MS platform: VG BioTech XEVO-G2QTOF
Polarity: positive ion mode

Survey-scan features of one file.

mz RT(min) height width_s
471.268 6.09 6.5e2 1
441.300 6.10 6.8e2 4
453.257 6.10 7.5e2 1
469.246 6.11 9.2e2 1
504.290 6.12 6.4e2 1
989.518 6.12 8.9e2 4
201.165 6.13 1.4e3 4
219.175 6.14 7.1e2 1
265.160 6.14 7.0e2 2
467.247 6.14 1.1e3 4
504.294 6.14 7.1e2 1
973.524 6.15 8.3e2 3
265.155 6.15 7.5e2 1
433.235 6.15 9.6e2 3
309.186 6.15 8.5e2 3
532.322 6.16 9.3e2 3
267.174 6.16 8.1e2 2
284.172 6.16 8.1e2 4
467.240 6.16 1.6e3 4
425.298 6.16 1.3e3 1
487.267 6.16 9.3e2 5
407.298 6.17 1.1e3 1
452.251 6.17 1.2e3 3
203.180 6.17 2.1e3 6
505.226 6.17 1.1e3 3
397.132 6.18 1.8e3 4
550.218 6.18 2.1e3 4
433.234 6.18 8.0e2 1
407.293 6.18 2.1e3 2
569.236 6.19 1.9e3 3
528.295 6.20 7.0e2 2
423.288 6.20 1.1e3 3
255.198 6.20 8.7e2 2
360.217 6.20 6.3e2 3
301.215 6.20 1.2e3 1
548.315 6.21 8.1e2 1
265.160 6.21 7.5e2 2
517.225 6.21 1.5e3 3
441.294 6.21 1.1e3 3
433.240 6.21 7.1e2 1
455.279 6.21 6.9e2 2
301.179 6.21 6.9e2 4
443.307 6.21 9.4e2 1
533.213 6.22 7.8e2 1
615.317 6.22 1.0e3 1
1005.524 6.22 7.4e2 1
443.323 6.22 8.1e2 1
553.249 6.22 7.6e2 1
437.268 6.23 1.5e3 3
265.158 6.23 9.0e2 3
433.232 6.23 7.3e2 3
486.256 6.23 1.6e3 4
449.231 6.23 1.8e3 4
1053.480 6.23 7.9e2 3
553.235 6.23 1.1e3 3
367.155 6.23 1.1e3 1
501.249 6.23 6.3e2 3
123.081 6.23 2.2e3 4
453.261 6.23 1.9e3 4
1071.490 6.23 1.8e3 2
1023.508 6.23 7.1e2 3
1073.501 6.23 6.6e2 3
267.175 6.24 1.4e3 4
467.244 6.24 1.4e3 3
1072.514 6.24 8.7e2 2
435.252 6.24 2.0e3 3
615.312 6.24 1.7e3 1
1039.486 6.24 7.1e2 2
1057.512 6.24 1.6e3 3
533.219 6.24 1.1e3 3
1039.503 6.24 7.4e2 3
487.266 6.24 6.7e2 5
125.096 6.26 2.4e3 4
1137.471 6.26 2.0e3 3
1139.465 6.26 7.3e2 2
221.194 6.26 6.9e2 3
451.238 6.26 1.8e3 2
1138.493 6.26 8.7e2 3
417.246 6.27 7.2e2 2
552.233 6.27 1.6e3 4
451.227 6.27 8.5e2 1
552.239 6.28 1.2e3 1
707.374 6.29 9.5e2 1
472.275 6.29 6.9e2 1
453.270 6.29 6.7e2 1
435.251 6.29 1.4e3 1
241.217 6.30 1.3e3 4
551.231 6.30 1.7e3 1
205.195 6.30 7.8e2 3
600.301 6.30 1.2e3 2
708.378 6.30 8.0e2 1
469.258 6.31 1.2e3 3
451.247 6.31 6.9e2 1
600.291 6.31 1.1e3 3
707.363 6.31 2.2e3 2
547.199 6.31 6.6e2 3
451.255 6.33 6.9e2 2
551.236 6.33 1.1e3 1
534.352 6.33 6.4e2 1
423.288 6.33 9.4e2 4
487.269 6.33 6.8e2 5
534.344 6.34 1.1e3 4
393.317 6.34 6.5e2 1
441.299 6.34 1.1e3 2
506.304 6.34 1.0e3 1
454.267 6.35 1.1e3 3
433.244 6.35 7.5e2 1
425.304 6.36 7.7e2 2
441.296 6.36 7.6e2 2
527.242 6.36 8.8e2 3
435.245 6.36 7.9e2 1
648.337 6.37 1.1e3 3
203.180 6.37 1.6e3 6
595.292 6.37 6.4e2 2
975.540 6.38 1.7e3 2
268.179 6.38 1.1e3 3
269.189 6.39 9.9e2 1
470.262 6.39 1.8e3 4
1011.481 6.39 8.9e2 0
990.566 6.39 8.6e2 2
416.231 6.40 6.7e2 3
265.161 6.40 1.4e3 4
990.552 6.40 1.2e3 3
1011.492 6.40 1.1e3 2
937.505 6.40 9.5e2 1
434.241 6.40 1.4e3 3
269.192 6.40 1.4e3 3
973.529 6.40 2.3e3 2
525.229 6.40 1.5e3 2
955.514 6.40 8.5e2 2
532.326 6.41 1.5e3 4
323.201 6.41 1.2e3 3
415.228 6.41 2.4e3 3
974.523 6.41 1.4e3 1
285.182 6.41 9.5e2 1
991.557 6.41 8.1e2 2
532.333 6.41 1.2e3 2
1011.470 6.41 8.7e2 1
505.300 6.42 9.0e2 3
516.213 6.42 8.4e2 3
525.225 6.42 1.7e3 4
613.314 6.42 8.3e2 1
323.206 6.42 6.7e2 1
435.253 6.43 1.5e3 3
405.282 6.44 1.0e3 2
625.257 6.44 8.1e2 3
405.279 6.45 1.1e3 2
471.272 6.45 1.0e3 3
423.292 6.45 1.8e3 2
441.300 6.46 1.4e3 3
112.018 6.46 8.3e2 5
393.316 6.46 7.2e2 2
515.216 6.46 7.7e2 1
532.326 6.47 7.6e2 1
709.391 6.47 6.3e2 1
457.302 6.48 8.0e2 1
158.962 6.48 9.8e2 8
255.213 6.48 6.5e2 1
443.310 6.48 6.4e2 1
709.378 6.48 1.0e3 2
283.168 6.49 6.7e2 1
457.294 6.49 8.1e2 3
454.260 6.49 6.7e2 1
265.157 6.49 9.5e2 1
443.316 6.50 7.1e2 3
691.380 6.50 8.3e2 1
426.313 6.50 7.9e2 1
691.368 6.50 1.2e3 3
994.591 6.51 1.2e3 1
534.344 6.51 1.1e3 3
943.541 6.51 9.5e2 1
527.242 6.51 2.1e3 4
284.615 6.51 9.7e2 3
268.178 6.51 2.0e3 3
143.071 6.51 1.2e3 4
999.540 6.52 1.0e3 2
487.269 6.52 8.8e2 1
1015.519 6.52 2.1e3 3
995.586 6.52 7.9e2 1
532.318 6.52 6.9e2 1
1015.509 6.52 1.9e3 2
455.275 6.52 1.2e3 5
978.564 6.52 7.9e2 2
473.278 6.52 6.2e2 2
266.164 6.53 9.6e2 2
975.548 6.53 8.9e2 1
294.196 6.53 1.9e3 3
437.261 6.53 1.4e3 3
532.327 6.53 6.4e2 3
977.569 6.53 1.0e3 2
1013.505 6.53 6.8e2 3
171.102 6.53 1.3e3 4
923.535 6.53 1.5e3 2
488.307 6.53 6.8e2 1
959.549 6.54 1.4e3 2
312.209 6.54 9.1e2 0
455.266 6.54 9.2e2 2
294.194 6.54 1.2e3 2
284.610 6.54 7.1e2 1
977.549 6.54 6.5e2 3
425.300 6.54 7.6e2 1
960.557 6.55 8.1e2 2
923.524 6.55 1.4e3 3
959.532 6.55 7.0e2 1
437.258 6.55 6.8e2 1
942.533 6.56 7.0e2 1
516.332 6.56 7.9e2 3
488.300 6.56 1.6e3 3
509.233 6.56 1.3e3 2
472.284 6.57 1.4e3 1
469.269 6.57 6.8e2 1
489.305 6.57 6.5e2 3
472.276 6.58 1.0e3 2
471.272 6.59 1.8e3 2
415.226 6.59 7.2e2 2
111.021 6.60 1.9e3 35
471.274 6.61 1.1e3 1
415.229 6.61 6.4e2 4
439.285 6.62 1.3e3 3
293.188 6.62 7.7e2 1
487.286 6.64 7.9e2 1
471.268 6.64 1.2e3 1
259.207 6.64 8.2e2 1
488.295 6.64 7.6e2 1
514.320 6.65 7.8e2 4
433.238 6.65 2.2e3 6
452.251 6.65 2.1e3 4
486.286 6.65 1.6e3 1
470.263 6.65 1.1e3 3
507.215 6.65 1.1e3 2
293.189 6.65 9.0e2 1
293.200 6.65 6.3e2 1
507.220 6.65 1.1e3 1
454.261 6.65 1.1e3 1
487.291 6.65 6.6e2 1
284.173 6.66 7.0e2 2
486.283 6.66 1.4e3 1
533.221 6.66 8.3e2 3
158.962 6.66 8.1e2 9
436.257 6.66 6.7e2 2
471.279 6.66 9.9e2 1
486.291 6.66 1.3e3 1
488.302 6.66 1.0e3 2
551.231 6.66 8.9e2 4
265.158 6.67 8.9e2 1
488.295 6.67 8.4e2 1
285.186 6.67 9.9e2 4
507.210 6.68 6.3e2 2
217.196 6.68 2.0e3 3
691.372 6.69 8.3e2 1
483.315 6.69 7.1e2 1
488.272 6.70 1.2e3 1
285.185 6.70 7.0e2 1
483.309 6.71 8.6e2 2
692.366 6.71 7.9e2 3
273.222 6.71 2.0e3 3
788.337 6.71 1.8e3 4
671.346 6.71 1.3e3 3
203.180 6.71 1.1e3 2
251.181 6.71 6.6e2 1
406.282 6.71 2.3e3 4
768.400 6.71 8.8e2 3
501.325 6.71 7.0e2 2
789.328 6.71 6.4e2 2
532.328 6.72 1.5e3 3
777.838 6.72 1.1e3 3
488.275 6.72 9.9e2 2
231.051 6.72 7.8e2 2
672.347 6.72 7.1e2 1
833.441 6.72 6.5e2 1
794.431 6.72 1.5e3 2
505.302 6.72 8.1e2 4
387.271 6.72 9.8e2 3
776.333 6.72 7.8e2 3
777.337 6.73 1.6e3 3
768.413 6.73 9.2e2 4
752.381 6.73 7.5e2 2
483.314 6.73 9.0e2 1
1233.613 6.76 6.8e2 3
532.314 6.78 2.0e3 3
151.149 6.78 1.9e3 3
147.118 6.78 9.0e2 3
455.285 6.78 8.1e2 2
269.190 6.78 7.0e2 2
509.235 6.78 1.6e3 4
969.493 6.78 7.5e2 2
1027.469 6.79 1.2e3 2
969.506 6.79 9.1e2 2
1011.456 6.79 8.0e2 3
145.050 6.79 7.3e2 4
105.019 6.79 1.6e3 4
1006.535 6.79 1.4e3 3
364.021 6.79 7.1e2 3
249.061 6.79 2.1e3 3
504.284 6.79 1.2e3 3
527.216 6.79 9.6e2 1
990.527 6.79 7.2e2 3
1029.437 6.79 6.8e2 3
405.283 6.79 1.6e3 1
266.165 6.79 7.3e2 3
127.039 6.80 2.0e3 4
543.174 6.80 6.5e2 4
502.284 6.80 8.5e2 3
1101.571 6.80 8.3e2 3
432.226 6.80 1.0e3 2
487.266 6.81 1.2e3 1
452.258 6.81 9.2e2 2
284.174 6.81 8.9e2 3
486.265 6.81 7.2e2 1
413.211 6.81 6.6e2 3
527.209 6.81 7.9e2 2
452.248 6.81 1.1e3 1
417.244 6.81 6.7e2 2
401.248 6.81 6.2e2 2
420.262 6.81 1.2e3 3
255.212 6.81 7.9e2 2
415.222 6.82 8.3e2 1
487.279 6.82 8.2e2 2
532.321 6.82 9.9e2 1
488.310 6.82 9.7e2 2
749.372 6.82 6.3e2 1
454.267 6.83 1.5e3 4
439.281 6.83 6.6e2 2
456.288 6.83 6.5e2 1
488.299 6.83 1.2e3 3
994.579 6.83 7.0e2 1
269.191 6.83 2.3e3 4
490.318 6.83 9.8e2 2
434.253 6.83 6.2e2 1
436.257 6.84 1.1e3 3
455.278 6.84 2.0e3 3
454.280 6.84 7.6e2 1
450.242 6.84 7.1e2 1
600.322 6.84 6.4e2 1
112.018 6.85 9.9e2 3
992.565 6.85 1.2e3 1
311.202 6.85 8.0e2 4
960.570 6.85 7.3e2 2
471.270 6.85 1.3e3 1
959.534 6.85 6.9e2 1
505.293 6.85 1.1e3 1
941.538 6.85 8.8e2 1
425.306 6.86 2.4e3 2
751.389 6.86 1.2e3 1
959.553 6.86 9.8e2 2
527.228 6.86 8.2e2 3
425.309 6.86 2.2e3 1
282.605 6.86 6.6e2 0
995.506 6.86 1.4e3 2
759.871 6.86 1.1e3 1
691.373 6.86 6.9e2 2
516.237 6.86 7.7e2 1
269.193 6.86 6.9e2 1
1237.640 6.86 8.7e2 2
505.301 6.87 1.5e3 3
304.121 6.87 1.2e3 2
506.238 6.87 1.2e3 1
497.219 6.87 8.1e2 0
515.731 6.87 1.0e3 1
749.379 6.87 7.5e2 1
1497.724 6.87 6.8e2 3
1476.822 6.87 6.6e2 1
282.608 6.87 6.3e2 1
921.518 6.87 6.6e2 1
901.494 6.87 1.3e3 1
1462.807 6.87 1.2e3 0
993.013 6.87 1.2e3 0
505.291 6.87 9.3e2 1
303.185 6.87 7.7e2 1
999.998 6.87 7.6e2 1
453.256 6.88 1.6e3 5
151.076 6.88 9.0e2 3
516.228 6.88 8.9e2 2
1476.804 6.88 7.2e2 1
173.098 6.88 2.2e3 1
526.228 6.88 1.6e3 3
1246.123 6.88 1.3e3 1
1004.484 6.88 8.0e2 3
1498.756 6.88 7.7e2 1
497.219 6.88 7.3e2 2
901.487 6.88 1.7e3 1
1462.783 6.88 1.2e3 1
993.506 6.88 1.2e3 5
991.551 6.88 1.0e3 2
505.309 6.88 9.7e2 1
1246.616 6.88 8.1e2 1
1244.630 6.88 7.7e2 1
506.240 6.88 6.8e2 2
1000.994 6.88 1.8e3 4
1244.616 6.88 1.2e3 3
1462.835 6.88 8.6e2 1
995.508 6.89 2.1e3 1
920.505 6.89 2.0e3 3
757.864 6.89 1.6e3 5
986.017 6.89 1.6e3 3
397.218 6.89 1.3e3 4
472.269 6.89 1.2e3 2
978.550 6.89 1.0e3 1
211.113 6.89 7.4e2 5
1000.490 6.89 1.9e3 5
